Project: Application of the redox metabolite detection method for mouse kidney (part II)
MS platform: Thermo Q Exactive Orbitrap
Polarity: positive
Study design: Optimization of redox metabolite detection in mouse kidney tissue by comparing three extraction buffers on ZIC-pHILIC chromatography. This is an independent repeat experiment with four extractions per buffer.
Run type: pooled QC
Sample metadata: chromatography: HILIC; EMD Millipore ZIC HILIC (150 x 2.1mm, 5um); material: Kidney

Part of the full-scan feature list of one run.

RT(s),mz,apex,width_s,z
698,225.196,4.1e4,52,-
698,269.116,3.9e4,9,-
698,195.968,3.5e4,22,-
698,127.112,3.5e4,13,-
700,156.948,1.2e5,13,-
700,220.925,8.9e4,57,-
700,190.924,5.4e4,13,-
700,252.997,4.4e4,48,-
700,372.066,4.2e4,68,-
700,168.990,3.9e4,9,-
700,230.916,3.8e4,11,-
700,229.199,3.5e4,13,-
702,132.102,1.4e5,31,-
702,74.098,5.2e4,20,-
702,168.946,4.1e4,15,-
702,196.941,4.1e4,11,-
705,323.145,1.6e5,24,-
705,304.161,1.1e5,15,-
705,484.277,9.4e4,20,-
705,247.140,6.9e4,15,-
705,517.430,6.5e4,137,-
705,221.149,4.9e4,11,-
705,222.112,4.8e4,13,-
705,180.159,3.8e4,52,-
705,374.063,3.8e4,33,-
705,342.170,3.6e4,11,-
707,242.642,2.6e5,17,2
707,590.090,7.9e4,15,-
707,486.202,7.4e4,13,-
707,545.461,4.9e4,20,-
707,651.106,4.8e4,15,-
707,273.253,4.2e4,63,-
707,266.115,4.0e4,24,-
707,572.488,3.6e4,30,-
709,307.083,4.0e5,13,2
709,635.142,3.5e5,13,1
709,669.079,1.3e5,15,1
709,657.124,9.5e4,13,-
709,689.210,6.2e4,20,-
709,158.913,5.4e4,31,-
709,489.398,4.5e4,70,-
709,296.998,4.2e4,11,-
709,684.256,4.1e4,15,-
709,199.123,4.1e4,41,-
709,122.071,4.0e4,24,-
709,448.363,3.9e4,37,-
709,256.263,3.5e4,20,-
709,253.103,3.5e4,22,-
709,334.124,3.5e4,13,-
709,115.123,3.5e4,20,-
709,156.138,3.4e4,52,-
711,316.161,2.0e5,15,-
711,621.820,7.0e4,11,-
711,198.896,5.9e4,15,-
711,292.042,5.3e4,13,-
711,204.913,5.2e4,13,-
711,711.126,5.0e4,9,-
711,195.959,4.7e4,15,-
711,199.930,4.4e4,11,-
711,249.071,4.3e4,9,-
711,278.862,4.1e4,11,-
711,363.023,3.7e4,9,-
711,204.123,3.7e4,9,-
711,144.065,3.4e4,24,-
713,142.939,4.1e5,20,-
713,164.920,2.4e5,20,-
713,262.888,1.3e5,13,-
713,218.975,6.0e4,17,-
713,337.171,4.4e4,11,-
713,238.888,4.2e4,13,-
713,230.175,3.7e4,31,-
713,222.112,3.7e4,17,-
713,109.101,3.7e4,52,-
713,154.086,3.5e4,35,-
715,262.897,6.0e4,17,-
715,188.176,5.9e4,52,-
715,180.894,4.1e4,17,-
715,284.869,3.7e4,11,-
718,444.032,2.4e5,26,-
718,710.508,6.8e4,20,-
718,189.123,4.0e4,50,-
718,385.896,3.6e4,11,-
720,621.319,1.4e5,46,-
720,180.087,1.1e5,67,-
720,827.922,7.8e4,33,2
720,363.914,6.3e4,17,-
720,466.014,6.0e4,22,-
720,240.170,3.8e4,15,-
722,709.935,3.2e5,24,-
722,556.138,2.0e5,15,1
722,710.222,1.9e5,46,-
722,828.090,1.6e5,26,-
722,317.149,6.4e4,465,-
722,578.120,5.2e4,15,-
722,338.341,5.1e4,54,-
722,421.321,4.3e4,54,-
722,214.032,3.8e4,37,-
722,612.057,3.8e4,9,-
722,215.016,3.8e4,11,-
722,197.154,3.6e4,20,-
724,621.194,1.6e5,24,2
724,828.256,1.2e5,15,-
724,265.179,3.6e4,20,-
726,710.078,2.7e5,22,-
726,318.967,1.6e5,26,-
726,181.991,6.8e4,22,-
726,827.755,6.6e4,9,-
726,230.027,4.3e4,28,-
728,250.051,1.9e5,26,-
728,363.924,1.8e5,26,-
728,710.364,1.2e5,37,-
728,261.121,1.2e5,48,-
728,343.912,9.9e4,30,-
728,499.950,9.8e4,22,-
728,277.940,9.4e4,28,-
728,498.916,9.3e4,22,-
728,302.989,9.1e4,28,-
728,709.648,8.6e4,30,-
728,217.028,7.8e4,24,-
728,301.152,6.5e4,20,-
728,322.992,6.4e4,24,-
728,304.023,6.0e4,24,-
728,679.899,5.8e4,15,-
728,457.158,5.3e4,28,-
728,483.973,4.9e4,15,-
728,362.985,4.9e4,17,-
728,310.169,4.6e4,30,-
728,611.184,3.9e4,13,-
728,232.043,3.7e4,11,-
728,396.916,3.6e4,20,-
728,129.091,3.6e4,11,-
728,215.164,3.5e4,20,-
728,262.906,3.5e4,28,-
731,464.941,2.5e5,20,1
731,296.985,2.1e5,22,-
731,278.974,1.4e5,24,-
731,640.045,7.4e4,15,-
731,480.914,5.1e4,17,-
731,376.951,4.8e4,20,-
731,375.917,4.3e4,17,-
731,458.922,4.3e4,13,-
731,521.904,3.9e4,15,-
731,441.901,3.8e4,20,-
731,188.129,3.5e4,67,-
731,142.123,3.5e4,24,-
733,283.957,1.9e5,30,-
733,320.001,1.7e5,26,-
733,322.034,6.0e4,22,-
733,164.103,5.5e4,33,-
733,476.935,5.4e4,20,-
733,442.959,4.7e4,15,-
735,464.081,1.9e5,13,-
735,709.792,1.9e5,41,-
735,621.444,1.6e5,41,-
735,259.939,1.1e5,22,-
735,606.084,7.5e4,15,-
735,486.063,5.1e4,11,-
735,398.934,5.1e4,20,-
735,147.113,3.6e4,28,-
735,127.075,3.5e4,41,-
737,295.951,1.0e5,28,-
737,265.947,8.7e4,30,-
737,375.224,8.7e4,15,-
737,349.929,8.6e4,28,-
737,621.694,7.3e4,11,-
737,206.152,6.9e4,20,-
737,411.187,6.9e4,15,-
737,301.955,5.9e4,24,-
737,710.508,5.7e4,9,-
737,281.921,4.6e4,37,-
737,254.175,4.1e4,76,-
737,158.165,3.9e4,37,-
737,120.089,3.8e4,11,-
737,339.131,3.5e4,33,-
739,383.905,9.1e4,30,-
741,406.145,7.5e4,13,-
744,429.198,7.7e4,15,-
744,116.107,7.1e4,50,-
744,742.202,6.1e4,13,-
744,294.227,5.3e4,54,-
744,195.968,3.8e4,11,-
744,129.091,3.6e4,20,-
744,179.064,3.6e4,9,-
746,371.604,6.4e4,13,-
746,521.381,3.9e4,33,-
746,222.112,3.8e4,24,-
746,218.984,3.5e4,11,-
746,649.182,3.4e4,9,-
748,627.201,1.6e5,17,1
748,178.903,3.4e4,9,-
750,274.944,5.6e4,41,-
750,238.898,5.0e4,20,-
750,266.966,4.8e4,74,-
750,250.188,4.8e4,15,-
750,90.091,4.1e4,107,-
750,140.959,3.9e4,26,-
750,158.913,3.8e4,11,-
750,493.350,3.7e4,41,-
752,153.091,6.0e4,102,-
752,176.923,4.9e4,163,-
752,250.086,4.7e4,76,-
752,180.159,3.6e4,9,-
752,174.001,3.6e4,13,-
752,168.123,3.5e4,15,-
752,396.916,3.4e4,17,-
755,162.076,4.5e5,9,-
755,118.086,4.5e5,9,-
755,148.060,3.5e5,9,-
755,147.076,3.3e5,9,-
755,203.052,2.6e5,9,-
755,137.046,2.4e5,9,-
755,348.070,2.3e5,9,-
755,112.087,1.5e5,39,-
755,202.068,1.1e5,13,-
755,878.450,5.5e4,11,-
755,676.425,5.1e4,9,-
755,362.985,4.7e4,17,-
755,142.026,4.4e4,24,-
755,371.315,4.2e4,96,-
755,448.363,4.2e4,15,-
755,204.087,3.8e4,13,-
757,732.544,4.4e5,24,-
757,164.930,1.7e5,131,-
757,341.003,1.2e5,17,-
757,676.118,1.1e5,26,-
757,294.206,4.7e4,76,-
757,117.091,4.3e4,68,-
757,225.196,4.1e4,28,-
757,135.080,3.8e4,11,-
757,115.123,3.7e4,9,-
759,878.649,1.8e5,22,-
759,732.127,1.4e5,7,-
759,676.273,1.1e5,17,-
759,732.794,1.0e5,35,-
759,274.910,3.9e4,20,-
759,74.098,3.7e4,15,-
759,177.958,3.6e4,26,-
761,878.751,1.1e5,33,-
761,338.341,4.8e4,68,-
761,123.117,4.5e4,48,-
763,732.210,2.2e5,28,2
763,743.465,9.8e4,17,-
763,879.051,9.4e4,24,-
763,798.592,8.8e4,33,-
763,233.174,3.8e4,52,-
763,322.295,3.6e4,9,-
763,246.181,3.5e4,13,-
765,732.460,4.6e5,26,-
765,732.377,4.6e5,24,-
765,732.294,3.9e5,24,3
765,878.852,1.8e5,20,-
765,676.041,1.2e5,17,-
765,891.457,1.1e5,11,-
765,640.971,7.5e4,15,-
765,662.952,6.4e4,15,-
765,343.074,6.3e4,15,-
765,489.398,3.9e4,11,-
768,798.774,4.5e5,20,-
768,798.865,4.2e5,31,-
768,799.048,3.9e5,33,-
768,799.138,3.1e5,31,-
768,625.006,3.0e5,15,1
768,799.230,2.8e5,22,-
768,163.108,1.4e5,22,-
768,422.036,1.2e5,15,-
768,581.041,1.1e5,15,-
768,646.989,9.9e4,17,-
768,799.412,9.4e4,9,-
768,976.501,4.3e4,15,-
768,273.253,4.3e4,41,-
768,154.948,3.8e4,20,-
768,374.063,3.7e4,65,-
770,810.507,3.9e5,17,-
770,810.689,3.4e5,26,-
770,743.133,3.1e5,20,-
770,810.598,3.0e5,33,-
770,798.683,2.5e5,17,-
770,743.049,2.4e5,26,-
770,810.780,2.3e5,26,-
770,810.871,2.1e5,24,-
770,810.416,2.1e5,26,-
770,799.321,1.6e5,24,-
770,810.962,1.2e5,24,-
770,618.988,1.1e5,15,-
770,164.128,9.5e4,70,-
770,976.278,9.4e4,9,-
770,686.045,9.3e4,13,-
770,710.079,6.5e4,15,-
770,976.391,6.0e4,17,-
770,448.363,5.1e4,26,-
770,238.898,4.3e4,39,-
770,318.900,4.2e4,13,-
770,230.140,4.1e4,41,-
770,116.002,3.9e4,11,-
770,190.156,3.9e4,13,-
770,297.960,3.8e4,9,-
770,232.169,3.8e4,33,-
770,222.112,3.6e4,22,-
770,74.099,3.5e4,13,-
770,182.190,3.4e4,9,-
772,133.097,4.2e5,22,-
772,742.965,2.0e5,20,-
772,115.087,1.8e5,24,-
772,676.195,1.6e5,26,-
772,810.233,9.2e4,11,-
772,70.065,3.4e4,11,-
774,810.324,1.2e5,15,-
774,160.120,4.2e4,59,-
776,742.882,1.0e5,31,3
776,685.969,6.9e4,15,-
776,141.051,5.7e4,286,-
779,191.139,4.5e5,22,-
779,878.951,1.1e5,7,-
779,686.200,6.8e4,9,-
779,101.060,4.0e4,11,-
781,891.657,6.8e4,11,-
781,891.853,4.6e4,9,-
781,976.278,4.6e4,11,-
781,260.880,4.1e4,41,-
783,743.299,2.0e5,28,-
783,186.912,7.9e4,108,-
783,198.905,7.5e4,112,-
783,344.892,4.9e4,198,-
783,177.123,4.9e4,24,-
783,288.195,4.5e4,15,-
783,158.913,4.3e4,17,-
783,225.196,3.9e4,13,-
783,304.899,3.8e4,26,-
783,684.202,3.7e4,13,-
783,250.086,3.6e4,13,-
783,173.165,3.6e4,9,-
783,125.096,3.5e4,13,-
783,201.160,3.4e4,13,-
785,357.224,6.4e4,20,-
785,122.006,4.2e4,37,-
785,152.070,4.2e4,17,-
787,347.228,2.5e5,22,1
787,178.903,7.0e4,76,-
787,114.066,5.1e4,28,-
787,184.920,3.7e4,41,-
787,183.138,3.6e4,11,-
790,132.077,3.8e5,13,-
790,147.076,1.1e5,13,-
790,203.052,1.0e5,15,-
790,218.895,6.4e4,213,-
790,220.919,6.2e4,234,-
790,289.150,5.3e4,22,-
790,422.867,4.9e4,74,-
790,396.916,4.1e4,37,-
790,489.397,4.0e4,22,-
792,742.966,8.0e4,11,-
792,275.207,5.5e4,44,-
792,380.241,4.5e4,164,-
792,170.117,4.0e4,26,-
792,322.295,3.8e4,15,-
792,89.060,3.5e4,11,-
794,369.249,2.0e5,24,1
794,175.119,1.6e5,13,-
794,151.625,1.1e5,24,-
794,250.891,5.6e4,52,-
794,185.128,5.2e4,13,-
794,268.190,4.4e4,48,-
794,284.149,4.0e4,9,-
794,254.175,3.9e4,20,-
794,229.199,3.8e4,272,-
796,226.904,4.2e4,65,-
796,106.086,3.6e4,50,-
798,798.865,8.4e4,11,-
798,179.128,4.2e4,13,-
798,222.112,3.4e4,11,-
800,322.910,8.6e4,124,-
800,743.382,6.1e4,17,-
800,686.201,5.6e4,15,-
800,288.195,4.2e4,15,-
800,421.321,3.8e4,28,-
800,372.066,3.8e4,26,-
800,178.035,3.6e4,11,-
800,188.129,3.4e4,50,-
803,189.134,1.0e5,24,-
803,810.506,6.3e4,11,-
803,810.781,5.5e4,13,-
803,710.078,5.2e4,9,-
805,357.249,2.4e5,26,1
805,244.932,7.1e4,228,-
805,197.153,3.8e4,50,-
807,162.112,3.7e5,9,-
807,132.077,2.7e5,9,-
807,144.102,6.6e4,31,-
807,147.076,5.1e4,22,-
807,204.123,4.0e4,33,-
807,448.363,3.5e4,20,-
809,109.101,3.7e4,22,-
811,329.218,9.1e4,20,-
811,261.192,6.9e4,26,-
811,338.341,4.3e4,28,-
811,211.169,3.5e4,48,-
814,319.161,8.5e4,31,-
814,374.857,4.3e4,39,-
814,115.075,4.3e4,57,-
814,280.104,3.8e4,17,-
